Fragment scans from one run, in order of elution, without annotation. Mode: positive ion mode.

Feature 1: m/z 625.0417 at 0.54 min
      Mass  INTENSITY
---------------------
  289.9432        138
  331.9537        203
  351.9602        126
  393.9695        346
  413.9776        240
  415.9714        214
  455.9873        308
  475.9945        345
  477.9897        608
  478.9890        130
  540.0062       1479
  541.0082        359
  558.0162        475
  622.0290      10000
  623.0318       3269

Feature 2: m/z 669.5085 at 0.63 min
      Mass  INTENSITY
---------------------
  188.0116        560
  331.9611        393
  373.9524        366
  413.9785        449
  455.9905        379
  476.0186        412
  477.9945        537
  478.9896        403
  520.0117        463
  539.9308        440
  540.0041       1004
  558.0181        389
  582.0154        578
  597.6943        375
  602.0249       2452
  622.0290      10000
  623.0315       2054
  624.0314        717
  639.9583        426
  640.9948        444
  659.9654        398

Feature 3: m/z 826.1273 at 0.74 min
      Mass  INTENSITY
---------------------
  101.0759        301
  144.0810        319
  146.0584        716
  159.0932        279
  188.0691       4834
  189.0735        984
  200.0729        276
  205.0952       1658
  453.9920        294
  540.0176        354
  621.8986        283
  622.0290      10000
  623.0267       1554
  624.0386        426
  643.9910        276
  644.0555        279

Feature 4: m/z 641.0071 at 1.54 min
      Mass  INTENSITY
---------------------
  202.9069        424
  288.9293        652
  339.2195        690
  373.9685        468
  393.9720        864
  394.9566        478
  456.0000        657
  518.0178        799
  538.0126       1016
  540.0079       1152
  562.0189        522
  581.9572        815
  582.0148       2147
  602.0228      10000
  603.0207       1554
  617.9673        620
  637.9720        457

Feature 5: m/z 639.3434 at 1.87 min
      Mass  INTENSITY
---------------------
  219.1469       1259
  220.1504        771
  222.1128       4050
  293.1886       1210
  373.9582        519
  455.9739        573
  459.9801        536
  512.2757        493
  518.0001        921
  522.0097        477
  538.0032        782
  539.9939        675
  542.0049        514
  562.0035        707
  582.0197       1467
  583.0123        712
  602.0234      10000
  603.0266       1307
  619.9718        552
  621.3220        659
  622.0216        471
  639.3493       1929

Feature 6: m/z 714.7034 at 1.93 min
      Mass  INTENSITY
---------------------
  110.0716      10000
  169.0969       1034
  185.0904        796
  186.1270       1880
  200.1035       1006
  213.0867       1614
  225.0996       1780
  235.1164        940
  262.1308        857
  263.1390       7603
  264.1522        851
  310.1366       1802
  324.1242        768
  334.1563        851
  350.1524        873
  352.1611        757
  372.1590        757
  393.1837       1061
  421.1840        862
  443.2050        901
  492.2245        768
  622.0317       1039

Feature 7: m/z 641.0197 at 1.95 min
      Mass  INTENSITY
---------------------
  173.0078        412
  195.0630        399
  222.1139        378
  337.1992        497
  339.2135        501
  351.9622        356
  455.9828        391
  517.9968        552
  519.9793        586
  521.9873        467
  537.9954        369
  540.0143        734
  562.0178        658
  582.0151       1223
  583.0239        327
  602.0254      10000
  603.0256       1448
  619.9715        352
  637.9644        819
  641.0185        399

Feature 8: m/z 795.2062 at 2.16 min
      Mass  INTENSITY
---------------------
  110.0712       4861
  155.0792       1168
  213.0882       1138
  235.1190        784
  263.1374      10000
  264.1404       2136
  283.1393        634
  310.1414       2039
  311.1381       1736
  350.1447       1106
  352.1260        607
  382.1820        790
  421.1775        716
  443.2039        771
  464.2169       1622
  492.2271        945
  527.7396        643
  577.2735        764
  580.2594        603
  655.2803        555
  729.9363        935
  792.3417        589

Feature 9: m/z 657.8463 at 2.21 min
      Mass  INTENSITY
---------------------
  110.0704       2451
  127.0890        987
  129.1039       2422
  155.0809       2798
  157.0975       1550
  213.0901       4211
  227.1144       1329
  253.0853        970
  263.1366      10000
  264.1443       1301
  273.1333       1428
  301.1310       1237
  310.1365       2603
  312.1548       1539
  382.1947       1132
  400.2000       1504
  464.2167       2561
  563.2927       1132
  572.3000        975
  621.2827        993
  629.3374        993
  630.3377       1016

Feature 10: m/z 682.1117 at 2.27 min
      Mass  INTENSITY
---------------------
  110.0715       5229
  127.0845       1339
  155.0812      10000
  156.0839       1294
  209.1021       1277
  213.0877       2318
  227.1122       1219
  254.1492       3950
  263.1396       9707
  264.1450       1351
  273.1318       1133
  310.1400       3044
  350.1413       1539
  381.2080       1575
  382.1889       1156
  400.1940       1345
  409.2086       1569
  415.2083       1248
  418.2158       1237
  464.2102       2634
  492.2177       1317
  655.2772       1963

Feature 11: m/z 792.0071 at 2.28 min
      Mass  INTENSITY
---------------------
  110.0714       5303
  155.0817        774
  213.0855        748
  263.1382      10000
  264.1414       1768
  283.1405        677
  310.1390       1976
  311.1348       1063
  382.1758        654
  400.1947        707
  443.2063        715
  464.2177       1569
  492.2196        938
  527.7395       1788
  528.2411       1279
  577.2746       1368
  577.7762        884
  615.7897        839
  655.2831        653
  780.4178        695
  780.7510        710
  792.0007       2025

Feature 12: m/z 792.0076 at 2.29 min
      Mass  INTENSITY
---------------------
  110.0711       5767
  155.0816       1283
  213.0882        726
  263.1381      10000
  264.1413       1658
  283.1420       1087
  310.1377       2269
  311.1353       1613
  350.1432        987
  382.1819        751
  421.6989        794
  443.2024        701
  464.2153       1392
  492.2194       1047
  527.7398       1808
  528.2457       1115
  577.2758       1656
  577.7762       1053
  615.7906        891
  655.2859        900
  780.4128        659
  792.0054       1329

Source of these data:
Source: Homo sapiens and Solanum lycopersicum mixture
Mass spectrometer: maXis
Serum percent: 75
Extract: 70/30 methanol/water, SPE Oasis HLB
Material: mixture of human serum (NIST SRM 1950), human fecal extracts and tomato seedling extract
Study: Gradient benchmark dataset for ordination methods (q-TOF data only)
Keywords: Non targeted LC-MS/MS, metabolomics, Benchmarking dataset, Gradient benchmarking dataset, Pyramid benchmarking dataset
